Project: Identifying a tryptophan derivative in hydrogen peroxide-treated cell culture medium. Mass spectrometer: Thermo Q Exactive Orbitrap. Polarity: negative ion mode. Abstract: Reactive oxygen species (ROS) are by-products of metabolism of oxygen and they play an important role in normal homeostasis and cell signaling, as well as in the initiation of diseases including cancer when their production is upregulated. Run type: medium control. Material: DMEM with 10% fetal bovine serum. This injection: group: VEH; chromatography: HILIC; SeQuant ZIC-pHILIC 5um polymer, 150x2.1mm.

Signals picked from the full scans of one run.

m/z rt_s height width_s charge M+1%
147.0747 40 3.4e4 26 - -
146.0480 40 3.3e4 49 - -
279.1113 40 2.9e4 21 - -
125.8984 40 2.2e4 19 - -
107.0551 41 1.3e5 21 - -
67.0290 42 1.3e5 35 - -
168.0770 42 6.2e4 103 - -
136.0141 42 2.4e4 14 - -
220.9359 42 2.3e4 16 - -
105.0585 44 8.4e4 13 - -
206.0463 44 5.5e4 136 - -
250.0365 44 3.9e4 134 - -
170.9960 44 2.8e4 45 - -
195.9683 44 2.7e4 36 - -
244.9058 44 2.4e4 13 - -
161.0347 44 2.2e4 16 - -
91.0132 49 2.2e4 48 - -
143.0353 50 7.3e4 5 - -
336.8990 50 2.3e4 17 - -
107.0155 52 9.4e4 9 - -
104.0244 57 1.8e5 42 - -
137.0459 57 1.7e5 42 - -
94.0400 57 1.4e5 35 - -
146.0462 57 1.4e5 39 - -
164.0569 57 1.3e5 59 - -
164.0650 57 1.1e5 50 - -
178.0614 57 1.0e5 11 - -
137.0540 57 9.5e4 35 - -
80.0243 57 9.0e4 42 - -
92.0324 57 8.8e4 45 - -
125.0710 57 8.6e4 88 - -
137.0710 57 8.5e4 88 - -
109.0507 57 8.4e4 16 - -
79.0291 57 7.6e4 29 - -
126.0662 57 7.1e4 47 - -
215.0682 57 6.5e4 86 - -
93.0277 57 6.1e4 16 - -
105.9807 57 5.6e4 12 - -
132.0305 57 5.3e4 16 - -
143.0816 57 5.0e4 88 - -
186.0415 57 4.2e4 9 - -
224.0686 57 4.1e4 12 - -
109.0188 57 4.1e4 94 - -
85.0396 57 3.9e4 41 - -
125.0458 57 3.5e4 38 - -
271.0951 57 2.9e4 18 - -
238.1092 57 2.5e4 50 - -
265.1208 57 2.3e4 24 - -
209.0576 57 2.2e4 12 - -
108.0322 58 1.4e5 182 - -
193.0724 58 1.3e5 42 - -
122.0713 58 1.0e5 53 - -
159.0303 58 8.7e4 54 - -
134.0543 58 8.7e4 41 - -
154.0612 58 8.0e4 47 - -
151.0696 58 7.5e4 8 - -
207.0882 58 7.4e4 42 - -
220.0836 58 7.1e4 8 - -
122.0542 58 6.7e4 91 - -
218.0680 58 6.2e4 16 - -
234.0993 58 5.8e4 8 - -
106.0476 58 5.8e4 11 - -
226.1095 58 5.7e4 45 - -
219.0884 58 5.3e4 11 - -
305.1272 58 2.7e4 48 - -
236.0786 58 2.6e4 11 - -
291.1115 58 2.5e4 20 - -
135.9699 58 2.5e4 37 - -
238.0731 58 2.4e4 11 - -
192.0965 58 2.3e4 25 - -
137.0234 58 2.3e4 30 - -
161.0541 58 2.3e4 13 - -
163.0810 58 2.3e4 9 - -
242.1157 58 2.3e4 8 - -
159.0497 58 2.3e4 20 - -
211.0813 58 2.3e4 25 - -
205.0837 58 2.2e4 11 - -
175.0729 58 2.2e4 12 - -
242.0794 58 2.1e4 9 - -
107.0149 60 1.0e5 41 - -
231.0996 60 7.8e4 54 - -
125.8991 60 3.1e4 20 - -
247.0947 60 2.8e4 61 - -
154.9415 60 2.4e4 32 - -
213.0777 61 8.1e4 11 - -
263.1051 61 3.7e4 9 - -
258.9210 67 4.6e4 88 - -
134.9720 67 2.8e4 73 - -
233.1544 67 2.7e4 79 - -
320.8957 67 2.4e4 55 - -
106.0602 73 2.1e5 14 - -
107.0558 73 7.2e4 12 - -
121.0521 73 4.3e4 11 - -
105.9806 73 2.9e4 16 - -
204.9127 75 4.1e4 80 - -
198.9537 77 5.6e4 115 - -
154.0864 77 2.7e4 68 - -
121.0284 78 9.5e4 42 - -
105.0585 78 6.8e4 7 - -
156.9422 78 3.5e4 111 - -
239.1398 78 2.9e4 12 - -
195.9684 78 2.3e4 29 - -
232.9244 78 2.3e4 18 - -
120.0318 78 2.1e4 12 - -
199.0731 82 1.8e5 33 - -
237.0891 82 1.7e5 34 - -
176.0821 82 1.6e5 86 - -
143.0353 82 1.3e5 12 - -
89.0135 82 1.2e5 26 - -
107.0550 82 1.1e5 16 - -
182.0464 82 1.1e5 32 - -
170.0464 82 9.8e4 30 - -
152.0819 82 9.4e4 37 - -
266.1160 82 9.0e4 26 - -
240.0889 82 8.8e4 15 - -
226.0730 82 8.7e4 15 - -
176.0933 82 7.6e4 37 - -
160.0870 82 7.2e4 5 - -
264.1003 82 7.1e4 30 - -
214.1094 82 6.9e4 28 - -
185.0573 82 6.6e4 14 - -
93.0448 82 6.5e4 79 - -
282.1110 82 6.2e4 30 - -
250.0845 82 5.6e4 12 - -
267.1000 82 5.5e4 32 - -
241.1205 82 5.5e4 7 - -
253.1206 82 5.4e4 20 - -
254.1158 82 5.1e4 26 - -
205.1089 82 5.0e4 32 - -
163.0697 82 5.0e4 25 - -
192.0771 82 4.9e4 24 - -
129.0447 82 4.9e4 16 - -
173.0654 82 4.8e4 50 - -
281.1157 82 4.5e4 28 - -
254.1048 82 4.3e4 26 - -
109.0602 82 3.7e4 46 - -
283.1313 82 3.6e4 35 - -
265.1207 82 3.6e4 30 - -
293.1271 82 3.5e4 29 - -
208.0623 82 3.5e4 34 - -
280.1316 82 3.4e4 29 - -
263.1051 82 3.3e4 30 - -
224.0686 82 3.2e4 25 - -
239.0684 82 3.1e4 26 - -
267.1113 82 3.1e4 29 - -
245.0790 82 3.1e4 15 - -
258.0995 82 2.9e4 22 - -
205.0919 82 2.9e4 40 - -
103.0291 82 2.8e4 41 - -
185.0699 82 2.8e4 49 - -
236.0938 82 2.7e4 26 - -
68.0242 82 2.7e4 11 - -
254.0796 82 2.7e4 15 - -
215.0763 82 2.5e4 14 - -
92.0131 82 2.4e4 11 - -
145.0826 82 2.4e4 37 - -
309.1221 82 2.3e4 12 - -
166.0807 82 2.3e4 34 - -
150.0775 82 2.3e4 30 - -
272.0187 82 2.2e4 53 - -
163.0504 82 2.2e4 7 - -
91.0448 82 2.1e4 54 - -
905.0763 82 2.1e4 12 - -
190.0807 83 5.1e4 36 - -
180.0771 85 8.8e4 41 - -
259.0948 85 3.6e4 32 - -
206.1042 85 3.5e4 87 - -
178.0978 85 2.9e4 78 - -
242.1156 85 2.7e4 25 - -
242.0793 85 2.6e4 20 - -
160.9485 85 2.4e4 36 - -
122.0362 86 3.1e4 12 - -
261.1105 86 2.9e4 30 - -
192.0520 86 2.8e4 19 - -
294.9038 86 2.1e4 66 - -
209.0827 89 2.1e4 8 - -
246.0994 90 4.4e4 37 - -
125.0539 90 3.6e4 42 - -
294.1111 90 3.6e4 30 - -
182.0927 90 3.4e4 28 - -
235.0735 90 2.9e4 28 - -
221.1040 90 2.7e4 39 - -
256.1203 90 2.6e4 20 - -
154.9415 90 2.5e4 25 - -
192.0965 90 2.1e4 28 - -
84.0444 92 5.7e4 79 - -
273.1106 92 3.9e4 30 - -
109.0598 92 3.4e4 40 - -
231.0885 92 3.2e4 23 - -
186.0858 92 2.7e4 38 - -
83.0378 93 2.9e4 27 - -
94.9965 93 2.4e4 14 - -
87.0189 96 2.7e4 67 - -
74.9927 96 2.4e4 95 - -
164.0457 97 1.6e5 28 - -
179.0568 97 1.2e5 30 - -
107.0552 97 1.1e5 30 - -
167.0567 97 1.1e5 147 - -
99.0553 97 4.8e4 89 - -
168.0406 97 4.6e4 10 - -
127.0138 97 4.3e4 10 - -
100.0030 97 4.2e4 17 - -
153.0772 97 3.8e4 53 - -
136.0142 97 3.0e4 33 - -
219.0996 97 2.6e4 43 - -
204.0521 97 2.5e4 25 - -
161.0654 97 2.2e4 8 - -
244.0838 98 5.0e4 26 - -
150.0492 98 4.4e4 26 - -
83.0433 98 3.3e4 57 - -
155.0452 98 3.2e4 21 - -
280.0952 98 2.9e4 21 - -
236.0787 98 2.7e4 15 - -
173.9567 98 2.6e4 58 - -
108.0273 98 2.5e4 21 - -
112.0141 98 2.4e4 29 - -
125.0458 98 2.4e4 43 - -
271.0949 98 2.4e4 35 - -
166.0613 100 1.8e5 91 - -
96.0080 100 1.2e5 8 - -
123.0189 100 1.1e5 8 - -
143.0353 100 1.0e5 21 - -
149.0822 100 9.6e4 26 - -
149.0540 100 8.3e4 86 - -
135.0189 100 7.0e4 8 - -
165.0409 100 6.5e4 19 - -
153.0296 100 5.6e4 10 - -
206.0678 100 5.5e4 37 - -
149.0347 100 4.8e4 8 - -
141.0295 100 4.2e4 17 - -
203.0680 100 3.8e4 35 - -
141.0196 100 3.8e4 46 - -
96.0192 100 3.7e4 59 - -
93.0196 100 3.4e4 26 - -
205.0837 100 2.8e4 45 - -
145.0192 100 2.7e4 88 - -
222.0628 100 2.6e4 29 - -
291.1114 100 2.3e4 42 - -
192.0883 101 7.6e4 32 - -
173.0572 101 6.5e4 11 - -
110.0712 101 4.5e4 90 - -
271.1313 101 2.5e4 42 - -
85.9985 103 4.1e4 11 - -
85.0032 106 2.2e4 26 - -
97.0033 110 3.1e4 9 - -
107.0155 117 7.7e4 9 - -
184.9673 120 4.0e4 12 - -
94.9630 120 2.7e4 14 - -
82.0408 121 4.0e4 9 - -
134.9720 123 3.1e4 53 - -
166.0806 123 2.2e4 44 - -
107.0558 127 7.0e4 12 - -
272.0187 127 2.3e4 41 - -
154.9415 127 2.2e4 32 - -
107.0150 128 9.9e4 7 - -
280.0954 129 2.1e4 24 - -
154.9464 132 4.1e4 88 - -
94.9631 133 2.6e4 14 - -
235.9533 136 4.5e4 88 - -
298.9137 136 4.4e4 112 - -
336.8988 136 3.6e4 84 - -
276.9317 136 3.4e4 16 - -
220.9359 136 2.7e4 83 - -
232.9244 136 2.4e4 41 - -
358.8807 136 2.2e4 37 - -
320.8957 137 2.7e4 32 - -
185.0655 137 2.4e4 28 - -
87.0189 137 2.1e4 24 - -
96.9837 141 2.2e4 42 - -
205.0838 141 2.1e4 30 - -
160.9485 142 2.5e4 39 - -
107.9330 142 2.4e4 55 - -
201.0969 142 2.3e4 54 - -
170.9961 144 3.6e4 41 - -
148.0522 145 4.5e4 14 - -
109.0602 145 3.4e4 39 - -
93.0196 145 3.2e4 12 - -
132.0306 145 2.7e4 16 - -
178.0977 145 2.5e4 8 - -
106.0796 145 2.2e4 69 - -
156.0306 145 2.2e4 24 - -
242.1158 145 2.1e4 11 - -
248.1152 145 2.1e4 20 - -
107.0155 148 9.2e4 28 - -
885.5537 149 2.0e5 15 1 60
788.5478 149 1.9e5 17 1 51
747.5211 149 9.7e4 11 - -
819.5221 149 8.9e4 13 - -
857.5228 149 4.7e4 18 - -
749.5310 149 4.5e4 25 - -
265.1207 149 2.2e4 23 - -
393.7692 151 1.0e5 25 - -
865.5057 151 7.9e4 16 1 61
883.5374 151 7.7e4 19 1 58
773.5366 151 6.4e4 13 1 53
293.1271 151 2.4e4 23 - -
238.1090 151 2.1e4 11 - -
106.0207 152 2.0e5 10 - -
465.3050 152 8.3e4 16 - -
760.5161 152 7.5e4 12 1 36
83.0377 152 3.0e4 41 - -
195.9684 152 2.9e4 43 - -
332.1742 154 1.6e5 13 2 30
722.5155 154 1.0e5 19 - -
748.5298 154 7.6e4 27 - -
766.5431 154 6.3e4 15 - -
381.2473 154 5.9e4 12 - -
499.3806 154 3.2e4 9 - -
547.2840 157 2.0e5 16 1 27
313.0787 157 1.9e5 16 - -
846.5896 157 9.6e4 26 - -
93.0178 157 7.2e4 66 - -
501.3145 157 6.7e4 15 - -
365.3426 157 6.3e4 12 - -
473.2831 157 6.0e4 12 - -
83.0208 157 5.8e4 9 - -
103.3932 157 5.8e4 7 - -
339.3270 157 5.5e4 9 - -
230.0681 157 5.1e4 10 - -
183.0517 157 4.1e4 10 - -
764.5272 157 2.7e4 15 - -
325.2887 159 1.4e5 13 - -
367.2314 159 1.1e5 15 - -
223.0280 159 8.8e4 23 - -
279.1636 159 8.8e4 12 - -
339.3115 159 7.5e4 11 - -
283.3489 159 7.1e4 12 - -
91.0389 159 6.4e4 47 - -
806.5938 159 5.5e4 28 - -
394.2708 159 5.5e4 18 - -
395.2959 159 5.4e4 15 - -
191.0761 159 4.6e4 37 - -
240.0590 159 3.8e4 18 - -
337.2056 159 3.7e4 9 - -
252.1002 161 1.8e5 34 - -
183.0106 161 1.5e5 15 - -
353.2164 161 1.5e5 16 - -
311.2664 161 1.4e5 12 - -
311.2957 161 1.2e5 18 - -
309.1746 161 1.2e5 11 - -
240.1001 161 6.6e4 34 - -
353.2006 161 6.6e4 16 - -
268.0953 161 5.0e4 24 - -
364.3586 161 4.9e4 10 - -
253.1208 161 4.8e4 41 - -
256.0952 161 4.5e4 46 - -
120.0431 161 4.1e4 141 - -
804.5780 161 4.0e4 11 - -
842.5570 161 3.7e4 18 - -
820.5747 163 2.0e5 26 1 46
325.0784 163 1.7e5 16 - -
255.0999 163 1.2e5 33 - -
255.3051 163 1.2e5 12 - -
305.2488 163 1.0e5 17 - -
301.2537 163 1.0e5 18 - -
285.2225 163 9.8e4 18 - -
79.5157 163 9.2e4 13 - -
359.1536 163 8.7e4 13 - -
226.0842 163 8.4e4 62 - -
339.0863 163 8.3e4 15 - -
71.7602 163 7.9e4 15 - -
331.2644 163 5.9e4 15 - -
847.5924 163 5.0e4 25 1 84
341.1792 163 5.0e4 13 - -
74.1816 163 4.6e4 8 - -
73.1888 163 3.5e4 11 - -
461.7769 163 3.4e4 15 - -
327.2331 165 2.1e5 17 1 29
337.1844 165 1.7e5 18 1 35
388.1560 165 1.6e5 15 1 26
329.2487 165 1.5e5 15 - -
69.0083 165 1.4e5 57 - -
67.0290 165 1.4e5 11 - -
792.5430 165 1.3e5 25 1 55
241.0841 165 1.3e5 29 - -
309.2801 165 1.2e5 17 - -
107.0150 165 1.2e5 35 - -
143.0354 165 1.2e5 59 - -
187.0811 165 1.1e5 57 - -
158.0544 165 1.0e5 27 - -
267.2330 165 1.0e5 19 - -
311.2707 165 9.4e4 17 - -
818.5588 165 8.4e4 25 1 75
325.2931 165 8.3e4 18 - -
269.1217 165 8.1e4 11 - -
219.0883 165 7.9e4 22 - -
238.0844 165 7.8e4 28 - -
319.1914 165 7.4e4 11 - -
278.1158 165 7.2e4 29 - -
270.1110 165 6.3e4 36 - -
283.1105 165 6.0e4 9 - -
199.0812 165 5.9e4 40 - -
423.3595 165 5.6e4 10 - -
92.0130 165 5.3e4 18 - -
121.0271 165 5.2e4 30 - -
307.2645 165 5.2e4 15 - -
245.1155 165 5.2e4 32 - -
254.1160 165 5.1e4 24 - -
163.0697 165 4.7e4 19 - -
766.5231 165 4.0e4 19 - -
